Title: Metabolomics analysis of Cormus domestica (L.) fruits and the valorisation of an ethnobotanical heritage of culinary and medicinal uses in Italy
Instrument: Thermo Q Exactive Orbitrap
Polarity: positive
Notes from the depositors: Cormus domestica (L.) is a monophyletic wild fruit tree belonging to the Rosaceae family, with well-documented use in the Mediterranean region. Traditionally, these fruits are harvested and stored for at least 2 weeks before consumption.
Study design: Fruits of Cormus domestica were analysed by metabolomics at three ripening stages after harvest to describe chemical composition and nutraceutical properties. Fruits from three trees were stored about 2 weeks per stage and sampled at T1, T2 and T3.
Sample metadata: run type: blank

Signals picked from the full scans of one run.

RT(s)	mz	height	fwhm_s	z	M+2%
680	255.1489	3.2e5	16	-	-
680	269.2472	3.1e5	8	-	-
680	237.0738	2.8e5	3	-	-
681	135.9924	3.3e5	6	-	-
681	409.3282	9.0e5	2	-	-
681	162.9584	3.5e5	4	-	-
681	269.1720	2.9e5	9	-	-
681	554.8544	2.5e5	2	-	-
681	262.9922	3.1e5	3	-	-
681	257.2664	2.9e5	3	-	-
681	152.0082	2.8e5	6	-	-
682	374.8583	3.6e5	3	-	-
682	295.1513	3.2e5	18	-	-
682	110.0598	2.8e5	5	-	-
682	139.1115	2.6e5	3	-	-
682	149.0182	6.9e5	14	-	-
682	138.0547	4.1e5	5	-	-
682	281.1356	3.2e5	4	-	-
682	299.1462	2.7e5	1	-	-
682	187.0936	2.7e5	5	-	-
683	162.9914	1.0e6	3	-	-
683	787.6773	5.2e5	18	-	-
683	814.6964	4.3e5	21	-	-
683	349.2344	4.2e5	11	-	-
683	297.1670	4.0e5	56	-	-
683	196.0136	2.9e5	6	-	-
683	216.9992	2.6e5	2	-	-
683	149.0229	2.0e6	5	-	-
683	366.3725	8.6e5	2	-	-
683	149.0063	7.4e5	11	-	-
683	388.3544	7.3e5	2	-	-
683	267.1199	4.1e5	54	-	-
683	907.7717	2.9e5	5	-	-
683	476.9058	2.8e5	5	-	-
683	575.4111	2.5e5	4	-	-
683	149.0069	8.4e5	4	-	-
683	116.9900	4.9e5	13	-	-
683	113.1071	3.3e5	11	-	-
683	321.2397	3.1e5	9	-	-
684	167.0337	8.2e5	2	-	-
